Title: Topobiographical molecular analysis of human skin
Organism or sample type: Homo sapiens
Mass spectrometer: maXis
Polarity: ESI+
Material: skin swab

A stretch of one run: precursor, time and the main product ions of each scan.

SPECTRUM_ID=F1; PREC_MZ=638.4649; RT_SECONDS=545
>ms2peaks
635.489   10000; 638.467   7940; 635.989   7606;
636.494   5102; 626.968   2320; 629.458   1837;
627.470   1781; 173.152   1540; 231.196   1206;
117.093   1114; 627.982   1057; 369.258   1002;
232.192   983; 269.714   872; 629.951   817;
291.218   779; 628.476   779; 298.737   761;
429.280   761; 634.936   705; 233.172   668;
411.352   668

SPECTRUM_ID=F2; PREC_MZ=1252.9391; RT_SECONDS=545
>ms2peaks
1252.940   10000; 647.501   1660; 173.154   1494;
215.150   1328; 333.687   1245; 221.131   1162;
854.675   1079; 175.127   996; 201.163   996;
243.134   996; 261.154   996; 505.365   955;
589.393   955; 660.527   955; 325.282   913;
378.335   913; 630.510   913; 591.425   872;
1182.739   872; 1250.908   872; 97.098   830;
415.319   830

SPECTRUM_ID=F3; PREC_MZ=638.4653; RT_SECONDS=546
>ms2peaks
635.990   10000; 635.488   8373; 638.469   6846;
636.491   4779; 627.478   1837; 173.153   1543;
626.975   1151; 627.974   674; 117.089   628;
231.192   628; 629.453   575; 233.170   563;
269.717   517; 298.739   477; 411.356   432;
629.958   418

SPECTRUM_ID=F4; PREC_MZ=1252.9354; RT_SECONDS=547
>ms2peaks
1252.947   10000; 1250.844   830; 1249.885   706;
115.114   643; 97.067   602; 99.079   581;
1251.268   581; 173.153   519; 215.177   519;
297.254   519; 501.326   519; 553.484   519;
648.490   519; 247.200   498; 282.259   498;
617.386   477; 658.492   477; 101.092   457;
174.161   457; 261.149   457; 295.267   457;
310.993   457

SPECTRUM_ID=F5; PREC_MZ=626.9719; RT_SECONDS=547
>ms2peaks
626.978   10000; 173.154   4443; 298.738   2444;
411.363   2444; 175.137   2407; 231.195   1926;
624.783   1741; 115.111   1630; 233.172   1482;
302.214   1482; 345.203   1482; 412.364   1444;
214.154   1185; 624.483   1185; 357.791   1148;
290.234   1111; 356.784   1037; 624.167   1037;
107.089   963; 269.706   963; 301.722   963;
357.289   963

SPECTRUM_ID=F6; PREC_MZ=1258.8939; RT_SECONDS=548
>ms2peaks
1258.903   10000; 1254.960   3545; 1253.939   1888;
1255.941   1722; 1256.918   1523; 689.484   1027;
297.281   861; 129.983   762; 173.141   762;
618.374   762; 279.165   729; 480.278   729;
487.819   729; 656.351   729; 705.477   729;
242.200   695; 295.118   695; 383.220   695;
630.411   695; 1014.642   663; 1257.344   663;
409.390   629

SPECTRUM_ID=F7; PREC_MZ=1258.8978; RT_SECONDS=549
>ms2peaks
1257.395   10000; 1254.436   1970; 1255.460   1346;
1255.390   1097; 1253.424   972; 335.161   673;
1256.414   648; 118.046   623; 149.072   623;
309.161   598; 609.191   598; 751.237   598;
310.152   573; 945.360   573; 985.185   573;
157.054   549; 232.985   549; 95.043   524;
145.015   524; 585.169   524; 1121.113   524;
1239.561   524

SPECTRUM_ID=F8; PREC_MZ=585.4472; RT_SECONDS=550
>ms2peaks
411.030   10000; 412.030   2703; 553.013   1090;
292.974   924; 194.950   853; 212.943   853;
132.996   829; 271.987   829; 582.967   758;
116.995   687; 195.959   663; 276.959   663;
124.961   640; 156.973   640; 213.983   640;
124.995   616; 104.984   592; 118.992   592;
135.005   592; 144.986   592; 248.948   592;
278.971   592

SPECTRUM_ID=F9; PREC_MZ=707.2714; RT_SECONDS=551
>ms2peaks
364.842   10000; 365.845   2725; 694.009   403

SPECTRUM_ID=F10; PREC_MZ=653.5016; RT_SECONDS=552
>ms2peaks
336.833   10000; 360.945   4360; 337.835   3420;
378.939   2932; 370.941   1766; 361.942   1654;
651.039   1504; 400.910   1390; 651.995   1390;
610.975   1354; 118.986   1316; 182.954   1316;
371.943   1278; 650.027   1241; 110.995   1203;
205.971   1165; 222.955   1090; 226.770   1090;
256.948   1090; 291.940   1090; 206.982   1053;
384.738   1015

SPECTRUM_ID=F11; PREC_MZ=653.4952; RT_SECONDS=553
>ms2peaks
336.833   10000; 360.943   3721; 370.946   2256;
650.994   2030; 337.835   1918; 649.960   1766;
132.977   1730; 162.981   1654; 104.984   1578;
115.990   1504; 216.981   1466; 266.943   1466;
307.012   1203; 613.774   1128; 313.953   1090;
362.935   1090; 305.011   1015; 308.013   1015;
232.992   977; 328.928   977; 398.860   940;
522.924   940

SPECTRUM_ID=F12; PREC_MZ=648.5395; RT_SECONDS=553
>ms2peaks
336.834   10000; 646.954   3171; 337.834   2683;
631.009   2649; 645.960   2405; 644.937   1847;
173.013   1812; 323.036   1533; 234.968   1464;
158.985   1394; 388.928   1255; 396.047   1080;
325.017   1011; 395.047   1011; 644.967   941;
90.983   871; 263.020   871; 297.005   871;
121.008   836; 207.005   836; 235.980   801;
254.926   801

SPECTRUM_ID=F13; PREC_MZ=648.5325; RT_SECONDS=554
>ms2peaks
336.833   10000; 323.034   2411; 646.958   1951;
174.994   1772; 644.962   1489; 130.969   1170;
364.853   1099; 647.012   1099; 386.736   958;
606.005   958; 302.879   922; 208.942   886;
360.915   886; 158.991   851; 314.866   851;
95.011   815; 144.986   815; 152.968   815;
225.852   815; 232.977   815; 301.939   815;
342.962   815

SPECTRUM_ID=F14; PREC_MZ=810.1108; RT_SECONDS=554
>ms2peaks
283.035   10000; 808.035   7524; 364.842   5049;
173.018   2976; 284.034   2776; 806.940   2576;
365.850   2408; 183.060   2140; 231.007   1973;
116.998   1805; 807.947   1772; 806.031   1572;
115.021   1505; 805.941   1505; 778.001   1472;
313.017   1438; 807.012   1405; 640.966   1204;
777.007   1137; 285.046   1104; 161.000   1070;
174.018   1037

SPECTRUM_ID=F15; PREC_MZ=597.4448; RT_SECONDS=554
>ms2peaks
411.029   10000; 412.033   4192; 277.965   2361;
276.960   1056; 298.945   963; 423.032   963;
564.996   963; 182.963   901; 318.934   807;
163.019   776; 221.010   776; 282.923   776;
301.939   776; 336.826   776; 580.987   776;
127.954   745; 195.980   745; 299.022   745;
118.990   714; 144.981   714; 174.978   714;
210.963   714

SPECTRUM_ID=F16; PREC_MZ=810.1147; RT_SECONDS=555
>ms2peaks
283.034   10000; 808.038   6787; 364.839   5234;
284.036   3103; 115.018   2050; 807.938   1689;
116.996   1469; 806.935   1412; 795.993   1357;
805.930   1302; 260.023   1163; 365.842   1163;
294.983   1080; 807.047   1080; 174.986   1053;
426.969   1053; 600.931   1025; 806.030   942;
173.014   859; 285.042   859; 777.993   859;
166.968   831

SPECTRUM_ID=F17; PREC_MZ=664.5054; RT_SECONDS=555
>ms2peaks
660.967   10000; 254.918   8698; 173.012   8258;
364.838   7824; 660.925   7824; 662.010   7610;
661.631   7390; 662.939   7176; 661.514   6956;
164.953   6742; 278.937   6522; 395.042   6522;
269.032   6305; 171.997   6088; 374.984   6088;
494.873   6088; 320.936   5871; 104.986   5651;
382.923   5651; 655.468   5651; 100.006   5434;
197.955   5434

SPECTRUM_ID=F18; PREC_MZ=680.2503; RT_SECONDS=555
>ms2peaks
364.840   10000; 336.833   5088; 365.845   1921;
677.934   1893; 360.949   824; 366.855   766;
232.985   578; 337.837   564; 676.945   520;
163.013   506; 379.942   477; 663.931   477;
677.072   477; 126.975   448; 284.043   448;
362.961   448; 380.924   448; 338.837   434;
99.009   419; 382.832   419; 662.931   419;
124.995   405

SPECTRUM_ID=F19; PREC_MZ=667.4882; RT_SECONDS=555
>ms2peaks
663.978   10000; 664.477   6702; 664.973   5330;
655.960   2996; 173.011   2945; 665.474   2793;
655.469   2335; 658.449   2284; 428.935   2183;
665.941   2030; 364.845   1675; 414.500   1675;
115.015   1574; 215.044   1574; 231.007   1574;
294.982   1523; 304.073   1473; 202.981   1371;
140.998   1320; 204.919   1320; 336.959   1320;
352.873   1320

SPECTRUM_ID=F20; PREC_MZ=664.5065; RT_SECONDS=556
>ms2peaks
662.941   10000; 660.938   8975; 655.463   7949;
116.996   5513; 364.841   5513; 660.992   5513;
661.970   5513; 231.013   5000; 656.478   4745;
173.011   4487; 309.025   4360; 662.056   3847;
202.984   3589; 422.987   3589; 634.365   3589;
269.030   3334; 352.794   3334; 324.956   3204;
330.967   3204; 631.988   3204; 657.944   3204;
658.937   3204

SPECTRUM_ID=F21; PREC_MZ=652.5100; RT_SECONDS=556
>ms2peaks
336.833   10000; 378.941   3452; 360.945   3167;
411.033   2998; 650.988   1462; 649.963   1318;
337.832   1295; 148.971   1223; 334.039   1055;
400.911   1007; 164.958   959; 618.997   935;
336.780   911; 130.972   887; 104.985   863;
412.053   863; 361.951   815; 124.996   767;
159.998   767; 412.021   767; 266.942   743;
307.025   720

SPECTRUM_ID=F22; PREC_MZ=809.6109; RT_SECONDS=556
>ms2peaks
808.034   10000; 283.033   9805; 364.842   5714;
284.034   4124; 807.946   1948; 115.020   1851;
804.935   1754; 173.014   1720; 806.916   1720;
150.991   1331; 805.927   1299; 309.030   1266;
416.996   1266; 232.992   1234; 336.840   1234;
365.842   1234; 192.966   1104; 220.936   1104;
366.851   1039; 522.009   1039; 116.018   1007;
176.951   1007

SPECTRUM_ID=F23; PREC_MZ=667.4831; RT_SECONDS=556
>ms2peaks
664.479   10000; 663.973   9420; 664.980   5809;
665.471   2242; 173.013   1772; 655.968   1704;
115.019   1099; 174.993   1032; 656.957   964;
386.892   897; 364.839   830; 655.466   830;
665.975   830; 414.945   785; 663.044   785;
232.982   717; 664.885   717; 557.646   695;
98.966   673; 217.013   673; 241.022   650;
495.033   650

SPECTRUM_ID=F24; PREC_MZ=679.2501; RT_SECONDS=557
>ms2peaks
364.988   10000; 336.967   4460; 365.990   2605;
337.971   1842; 283.146   1241; 676.334   818;
679.260   805; 284.149   778; 145.039   655;
677.208   655; 645.188   573; 379.097   532;
675.249   532; 171.049   518; 269.134   518;
646.183   505; 366.993   491; 363.103   478;
377.079   478; 129.019   423; 130.037   409;
232.979   409

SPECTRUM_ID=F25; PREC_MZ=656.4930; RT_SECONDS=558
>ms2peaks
401.065   10000; 411.196   4421; 173.083   3684;
307.138   3157; 309.154   2456; 653.256   2351;
330.110   2106; 654.244   1895; 336.966   1825;
362.102   1544; 412.197   1544; 373.044   1509;
283.149   1473; 361.093   1404; 402.075   1263;
380.101   1228; 349.135   1123; 375.099   1123;
652.246   1053; 301.060   983; 653.196   983;
108.040   947

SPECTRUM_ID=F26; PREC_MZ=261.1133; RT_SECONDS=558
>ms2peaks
127.058   10000; 258.988   8179; 147.062   6061;
179.879   6061

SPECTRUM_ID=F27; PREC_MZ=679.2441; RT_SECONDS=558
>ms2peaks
364.988   10000; 336.967   4514; 365.990   2494;
676.332   1111; 337.975   1075; 283.150   780;
677.259   709; 679.246   698; 677.673   626;
379.093   532; 267.126   437; 677.197   437;
267.053   425; 284.142   425; 366.990   414;
249.013   402; 279.053   402

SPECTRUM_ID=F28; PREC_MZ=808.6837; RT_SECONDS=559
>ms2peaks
283.035   10000; 173.014   4763; 364.841   4290;
284.034   2717; 231.010   2119; 800.955   2119;
404.990   1770; 241.004   1595; 806.933   1571;
115.018   1346; 806.042   1122; 271.978   1072;
498.945   1047; 804.922   1047; 213.983   1022;
232.981   997; 800.460   997; 805.002   972;
336.834   923; 365.837   923; 174.989   898;
242.982   898

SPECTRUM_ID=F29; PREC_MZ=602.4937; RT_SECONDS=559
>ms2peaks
600.959   10000; 364.843   5806; 226.948   3726;
588.059   3176; 567.002   2942; 365.845   2744;
316.916   2627; 260.900   2510; 598.945   1960;
134.967   1608; 413.037   1490; 568.020   1333;
281.022   1294; 260.029   1255; 598.972   1255;
599.990   1216; 165.032   1059; 210.955   1059;
292.942   1020; 192.960   980; 213.000   980;
120.968   941

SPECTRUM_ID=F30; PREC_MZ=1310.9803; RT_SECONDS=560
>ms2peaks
115.020   10000; 174.984   5098; 114.983   4704;
219.041   4509; 316.911   4509; 590.818   4509;
222.952   4314; 520.966   4314; 828.766   4314;
317.941   4118; 804.691   4118; 173.009   3920;
391.909   3920; 412.884   3920; 689.932   3920;
790.732   3920; 805.007   3920; 999.885   3920;
124.999   3725; 300.967   3725; 445.482   3725;
607.978   3725
